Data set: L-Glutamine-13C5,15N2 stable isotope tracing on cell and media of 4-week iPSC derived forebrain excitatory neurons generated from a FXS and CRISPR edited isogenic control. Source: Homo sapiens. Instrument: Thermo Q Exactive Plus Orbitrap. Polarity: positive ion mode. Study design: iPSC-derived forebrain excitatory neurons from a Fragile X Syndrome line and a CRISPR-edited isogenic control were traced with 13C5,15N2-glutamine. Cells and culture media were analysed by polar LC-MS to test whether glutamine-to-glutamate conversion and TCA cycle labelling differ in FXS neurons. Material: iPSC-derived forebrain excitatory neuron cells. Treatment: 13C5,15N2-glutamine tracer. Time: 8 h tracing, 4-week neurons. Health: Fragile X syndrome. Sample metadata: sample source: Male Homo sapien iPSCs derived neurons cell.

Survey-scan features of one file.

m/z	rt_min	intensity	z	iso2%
119.090	6.38	1.1e7	1	-
159.113	6.38	2.8e6	-	-
123.103	6.38	1.1e6	-	-
278.123	6.40	1.8e6	1	-
118.091	6.40	1.3e6	1	69
354.078	6.40	1.1e6	1	12
162.050	6.40	1.1e6	-	-
132.102	6.43	6.3e6	-	-
118.082	6.43	1.0e6	-	-
222.116	6.45	6.2e6	-	-
86.097	6.45	3.3e6	-	-
129.102	6.45	1.8e6	-	-
130.159	6.45	1.5e6	-	-
74.061	6.45	1.1e6	-	-
223.075	6.45	1.1e6	1	-
113.108	6.47	4.1e6	-	-
117.074	6.47	1.2e6	-	-
131.118	6.55	4.5e6	-	-
130.159	6.55	1.9e6	-	-
123.055	6.55	1.5e6	1	-
111.092	6.55	1.5e6	-	-
136.062	6.55	1.4e6	-	-
115.087	6.55	1.0e6	-	-
116.066	6.55	1.0e6	-	-
293.171	6.57	3.3e7	1	1
74.097	6.57	6.5e6	-	-
113.108	6.59	6.3e6	1	-
157.097	6.59	1.4e6	-	-
173.129	6.59	1.3e6	1	-
139.123	6.59	1.1e6	1	-
127.087	6.59	1.0e6	-	-
116.071	6.62	2.2e8	1	-
70.066	6.62	1.2e7	1	-
121.088	6.62	9.3e6	-	-
344.134	6.64	1.7e7	1	3
117.074	6.64	1.3e7	1	-
382.090	6.64	1.8e6	1	8
246.095	6.64	1.2e6	1	-
366.116	6.67	9.4e6	1	3
326.123	6.67	4.8e6	1	3
86.097	6.67	2.1e6	-	-
224.113	6.67	1.7e6	1	16
116.075	6.67	1.5e6	-	-
147.113	6.69	3.5e6	-	-
118.065	6.69	1.3e6	1	-
158.092	6.69	9.6e5	-	-
182.081	6.74	8.9e7	1	-
136.076	6.74	2.5e7	1	-
165.055	6.74	2.2e7	1	1
123.044	6.74	9.7e6	1	-
74.097	6.74	7.4e6	-	-
119.049	6.74	5.4e6	1	-
147.044	6.74	4.8e6	1	-
132.102	6.74	4.7e6	-	-
250.051	6.74	2.9e6	1	9
86.097	6.74	2.5e6	-	-
234.077	6.76	7.1e6	1	4
91.055	6.76	3.2e6	1	-
95.050	6.76	1.6e6	1	-
90.092	6.76	1.3e6	-	-
244.098	6.76	1.1e6	1	-
277.083	6.78	2.5e6	1	4
226.045	6.81	1.6e6	1	-
162.112	6.83	3.3e6	-	-
255.101	6.83	2.5e6	1	5
111.092	6.83	1.7e6	-	-
115.087	6.83	1.0e6	-	-
104.071	6.86	1.8e6	-	-
123.055	6.86	1.5e6	-	-
88.076	6.90	4.4e6	-	-
132.102	6.90	3.9e6	-	-
162.112	6.95	1.9e8	-	-
122.081	6.98	2.5e7	1	-
104.071	6.98	2.7e6	1	-
111.092	7.00	1.6e6	-	-
162.112	7.02	2.3e8	1	1
148.043	7.02	1.8e6	1	4
123.041	7.02	1.1e6	1	-
256.119	7.05	1.8e6	1	-
162.120	7.07	1.6e6	-	-
251.160	7.07	1.2e6	1	-
74.097	7.10	8.0e6	-	-
113.108	7.10	4.3e6	-	-
130.159	7.10	1.9e6	-	-
206.103	7.10	1.5e6	1	-
114.092	7.10	1.1e6	-	-
132.102	7.12	3.8e6	-	-
224.113	7.12	2.5e6	1	-
188.035	7.17	8.6e6	1	4
210.017	7.17	1.3e6	1	-
166.053	7.19	3.2e7	1	4
149.027	7.19	4.1e6	1	4
131.118	7.19	3.2e6	-	-
111.092	7.19	1.6e6	-	-
123.056	7.26	1.8e6	-	-
277.083	7.26	1.2e6	1	-
255.101	7.29	3.1e7	1	4
212.095	7.34	2.7e7	1	5
328.106	7.34	4.8e6	1	4
168.077	7.34	4.3e6	1	-
310.095	7.36	1.3e6	1	-
282.118	7.41	5.7e7	1	1
264.108	7.41	3.3e7	1	1
246.097	7.41	4.7e6	1	-
111.092	7.43	1.9e6	-	-
144.066	7.43	9.8e5	1	-
284.134	7.46	2.1e7	1	2
205.068	7.48	1.0e6	1	-
132.102	7.50	4.3e6	-	-
306.116	7.50	1.9e6	1	-
304.100	7.53	5.0e6	1	-
88.076	7.53	4.1e6	-	-
86.097	7.53	2.3e6	-	-
139.123	7.53	1.0e6	-	-
171.113	7.58	3.4e6	1	-
174.087	7.58	1.9e6	1	-
307.026	7.58	1.6e6	1	-
313.086	7.58	1.2e6	-	-
132.102	7.60	4.3e6	-	-
131.118	7.60	3.5e6	-	-
128.071	7.60	9.8e5	-	-
407.076	7.62	1.5e6	1	-
120.066	7.65	6.7e7	-	-
102.055	7.65	1.5e7	-	-
391.101	7.65	1.4e7	1	3
234.077	7.65	1.0e7	1	4
261.088	7.65	3.6e6	1	6
390.105	7.65	3.6e6	-	-
162.076	7.65	1.8e6	-	-
379.114	7.65	1.1e6	1	-
203.053	7.67	8.8e6	1	-
357.132	7.67	2.4e6	1	-
244.079	7.67	1.3e6	-	-
234.097	7.69	4.6e6	1	-
244.098	7.69	3.9e6	1	-
86.097	7.69	2.1e6	-	-
252.108	7.69	2.0e6	1	-
120.066	7.72	1.3e8	1	1
121.069	7.72	5.7e6	1	-
194.102	7.72	2.6e6	1	-
213.090	7.72	1.5e6	-	-
176.092	7.72	1.4e6	-	-
217.062	7.74	3.8e7	1	4
102.055	7.74	2.7e7	1	-
74.061	7.74	2.7e7	1	-
195.080	7.74	1.7e7	1	5
233.036	7.74	4.8e6	1	8
88.076	7.74	3.1e6	-	-
258.088	7.74	2.5e6	1	-
235.072	7.74	2.3e6	-	-
118.087	7.74	2.2e6	-	-
314.138	7.74	1.9e6	-	-
110.072	7.74	1.6e6	-	-
309.129	7.79	2.8e6	1	16
214.074	7.79	1.1e6	-	-
488.178	7.79	9.6e5	1	-
316.140	7.81	3.6e8	1	2
298.129	7.81	4.2e7	1	2
280.119	7.81	1.8e7	1	-
315.136	7.81	7.7e6	-	-
315.143	7.81	5.3e6	-	-
232.098	7.81	2.6e6	-	-
310.126	7.81	1.5e6	1	14
83.061	7.81	1.2e6	-	-
297.125	7.81	1.0e6	-	-
132.066	7.84	1.5e6	-	-
338.122	7.86	1.7e7	1	2
132.077	7.88	3.9e7	1	1
74.061	7.88	7.9e6	-	-
316.125	7.88	1.7e6	-	-
354.096	7.88	1.1e6	-	-
258.110	7.91	5.6e6	1	-
106.087	7.91	3.6e6	1	-
90.055	7.93	2.5e6	-	-
297.057	7.93	1.9e6	1	-
156.070	7.93	1.8e6	-	-
156.082	7.93	1.2e6	-	-
136.077	7.95	5.9e6	-	-
386.146	7.95	4.5e6	1	-
157.074	7.95	2.7e6	-	-
95.061	7.95	2.3e6	-	-
93.045	7.95	2.2e6	1	-
284.080	7.95	2.2e6	1	43
86.097	7.95	2.1e6	-	-
282.087	7.95	1.4e6	2	-
180.087	7.95	1.2e6	-	-
385.150	7.95	1.2e6	-	-
115.088	7.95	1.1e6	-	-
294.069	7.95	1.0e6	2	-
220.557	7.95	9.9e5	-	-
156.077	7.98	2.4e8	1	1
110.072	7.98	6.4e7	1	-
162.097	7.98	5.5e6	-	-
283.042	7.98	4.2e6	1	10
83.061	7.98	3.0e6	1	-
165.051	7.98	1.6e6	-	-
153.084	7.98	1.6e6	-	-
200.044	7.98	1.1e6	-	-
112.087	7.98	9.6e5	-	-
318.129	8.00	6.8e6	1	-
135.060	8.00	3.3e6	-	-
176.069	8.02	2.0e7	-	-
107.079	8.02	4.9e6	-	-
178.059	8.02	2.8e6	-	-
413.213	8.05	3.0e6	1	-
153.090	8.07	1.3e7	-	-
158.059	8.07	4.5e6	-	-
158.046	8.07	2.7e6	-	-
329.136	8.09	1.8e6	1	-
154.077	8.09	1.2e6	-	-
89.055	8.12	1.5e8	1	-
74.097	8.12	7.5e6	-	-
130.050	8.12	5.6e6	1	8
136.068	8.12	3.9e6	-	-
148.074	8.12	2.4e6	-	-
88.058	8.12	2.0e6	-	-
130.081	8.12	1.6e6	-	-
364.118	8.12	1.3e6	-	-
176.087	8.12	1.1e6	-	-
177.090	8.14	4.9e7	1	1
153.090	8.14	1.4e7	1	6
135.067	8.14	7.2e6	1	11
156.091	8.14	4.7e6	-	-
88.052	8.14	3.7e6	-	-
251.160	8.14	2.3e6	1	-
132.121	8.14	1.8e6	-	-
146.092	8.14	1.7e6	-	-
134.057	8.14	1.3e6	-	-
152.080	8.14	1.3e6	-	-
111.056	8.14	1.2e6	-	-
154.087	8.16	7.0e8	-	-
136.064	8.16	6.0e8	1	1
89.055	8.16	1.6e8	1	-
153.084	8.16	1.8e7	-	-
135.060	8.16	1.6e7	-	-
107.079	8.16	1.4e7	-	-
147.076	8.16	4.0e6	-	-
107.066	8.16	3.1e6	-	-
152.093	8.16	1.5e6	-	-
84.045	8.16	1.2e6	-	-
131.047	8.19	1.4e6	-	-
149.071	8.19	1.3e6	-	-
180.103	8.19	1.1e6	-	-
135.067	8.21	5.1e6	-	-
290.084	8.21	1.2e6	-	-
155.094	8.21	1.1e6	-	-
268.103	8.21	9.8e5	-	-
89.055	8.24	1.2e8	-	-
131.118	8.24	5.3e7	1	-
192.043	8.24	1.8e6	-	-
136.055	8.24	1.2e6	-	-
88.076	8.26	4.1e6	-	-
365.105	8.31	8.1e6	1	3
72.081	8.31	2.8e6	-	-
111.092	8.31	2.0e6	-	-
198.051	8.31	1.9e6	-	-
113.108	8.33	4.2e6	-	-
116.071	8.33	2.6e6	-	-
132.121	8.35	3.3e6	-	-
130.159	8.35	1.9e6	-	-
74.097	8.38	8.8e6	-	-
178.059	8.38	3.4e6	-	-
88.076	8.40	4.8e6	-	-
267.097	8.40	1.6e6	-	-
115.123	8.43	1.4e6	-	-
120.045	8.43	1.2e6	1	-
74.097	8.50	8.5e6	-	-
113.108	8.50	4.1e6	-	-
72.081	8.50	3.2e6	-	-
132.102	8.50	2.8e6	-	-
86.097	8.50	1.6e6	-	-
130.159	8.52	1.6e6	-	-
115.124	8.52	1.1e6	-	-
156.077	8.55	7.4e7	-	-
250.051	8.55	2.0e6	1	9
83.061	8.55	2.0e6	1	-
106.050	8.57	6.2e6	1	-
118.061	8.59	3.0e6	1	-
150.014	8.59	1.2e6	1	-
184.073	8.69	4.2e6	1	-
74.097	8.74	8.2e6	-	-
88.076	8.74	4.5e6	-	-
113.108	8.74	4.0e6	-	-
220.082	8.74	9.9e5	1	-
132.102	8.84	2.8e6	-	-
123.056	8.88	1.6e6	-	-
123.041	8.88	1.4e6	-	-
114.092	8.98	9.7e5	-	-
88.076	9.03	4.5e6	-	-
115.123	9.03	1.2e6	-	-
132.102	9.05	2.6e6	-	-
86.097	9.05	1.4e6	-	-
114.092	9.15	9.8e5	-	-
130.159	9.22	1.6e6	-	-
88.076	9.25	5.1e6	-	-
139.123	9.25	1.1e6	-	-
263.013	9.25	1.0e6	1	8
156.077	9.27	1.5e7	-	-
241.031	9.27	5.0e6	1	9
131.118	9.27	4.2e6	-	-
111.092	9.27	2.7e6	-	-
115.123	9.27	1.6e6	-	-
74.097	9.30	1.0e7	-	-
123.056	9.30	1.7e6	-	-
86.097	9.30	1.3e6	-	-
331.147	9.37	3.1e6	1	2
74.097	9.39	8.6e6	-	-
309.165	9.39	3.5e6	1	2
104.107	9.39	1.9e6	-	-
291.155	9.39	1.1e6	1	-
104.107	9.46	1.4e7	-	-
123.055	9.46	1.8e6	-	-
74.097	9.49	1.0e7	-	-
113.108	9.56	5.1e6	-	-
72.081	9.56	2.9e6	-	-
123.055	9.56	1.8e6	-	-
74.061	9.56	1.2e6	-	-
131.118	9.59	4.0e6	-	-
115.123	9.59	1.6e6	-	-
114.092	9.59	1.1e6	-	-
100.112	9.59	1.1e6	-	-
104.107	9.68	2.0e8	1	-
72.081	9.73	2.6e6	-	-
123.040	9.73	1.8e6	-	-
128.954	9.73	1.2e6	-	-
131.118	9.75	3.7e6	-	-
132.102	9.75	2.3e6	-	-
90.092	9.75	1.5e6	-	-
104.104	9.75	1.4e6	-	-
104.110	9.75	1.3e6	-	-
114.092	9.75	1.2e6	-	-
113.108	9.78	5.1e6	-	-
115.123	9.80	1.5e6	-	-
88.076	9.85	5.4e6	-	-
113.108	9.85	4.8e6	-	-
74.097	9.87	9.9e6	-	-
72.081	9.87	2.5e6	-	-
114.092	9.87	1.1e6	-	-
265.112	9.90	4.4e7	1	4
122.071	9.90	1.3e7	1	-
144.048	9.90	5.4e6	1	5
90.092	9.90	1.3e6	-	-
337.171	9.92	4.4e7	1	2
88.076	9.95	5.2e6	-	-
116.071	9.95	2.3e6	-	-
291.155	9.99	1.8e6	1	-
309.165	10.02	1.2e7	1	2
331.147	10.02	2.5e6	1	3
123.055	10.16	1.9e6	-	-
90.092	10.24	1.0e6	-	-
442.147	10.26	1.1e6	1	-
131.118	10.28	2.8e6	-	-
413.213	10.31	6.8e6	1	4
74.097	10.33	7.5e6	-	-
86.097	10.36	1.1e6	-	-
74.097	10.40	7.9e6	-	-
123.040	10.40	1.7e6	-	-
72.081	10.48	2.5e6	-	-
132.102	10.48	2.4e6	-	-
123.055	10.48	2.0e6	-	-
86.097	10.48	1.2e6	-	-
74.097	10.57	8.8e6	-	-
132.102	10.60	2.1e6	-	-
90.092	10.62	1.1e6	-	-
74.097	10.65	1.2e7	1	-
131.118	10.65	3.7e6	-	-
86.097	10.65	1.0e6	-	-
96.081	10.65	9.8e5	-	-
116.071	10.67	2.7e6	-	-
123.055	10.69	2.1e6	-	-
74.061	10.72	1.6e6	-	-
113.108	10.74	5.3e6	-	-
111.092	10.74	3.2e6	-	-
147.113	10.74	2.3e6	-	-
86.097	10.74	1.1e6	-	-
74.097	10.77	1.2e7	-	-
222.116	10.77	8.0e6	1	5
139.123	10.77	1.1e6	-	-
90.092	10.77	1.1e6	-	-
114.092	10.79	1.3e6	-	-
212.095	10.82	1.8e7	1	4
123.055	10.82	2.4e6	-	-
267.173	10.84	1.8e6	-	-
111.092	10.86	2.9e6	-	-
130.159	10.86	1.8e6	-	-
171.113	10.89	1.7e6	-	-
110.072	10.91	1.0e6	-	-
86.097	10.91	9.8e5	-	-
309.165	10.94	1.2e7	1	2
115.123	10.94	1.7e6	-	-
413.213	10.94	1.2e6	1	-
87.092	10.96	1.1e6	1	-
74.097	10.98	1.1e7	-	-
72.081	10.98	2.7e6	-	-
331.147	10.98	1.5e6	1	-
131.118	11.01	3.7e6	-	-
86.097	11.01	1.1e6	-	-
128.954	11.06	1.0e6	-	-
132.102	11.11	1.8e6	-	-
74.097	11.18	1.1e7	-	-
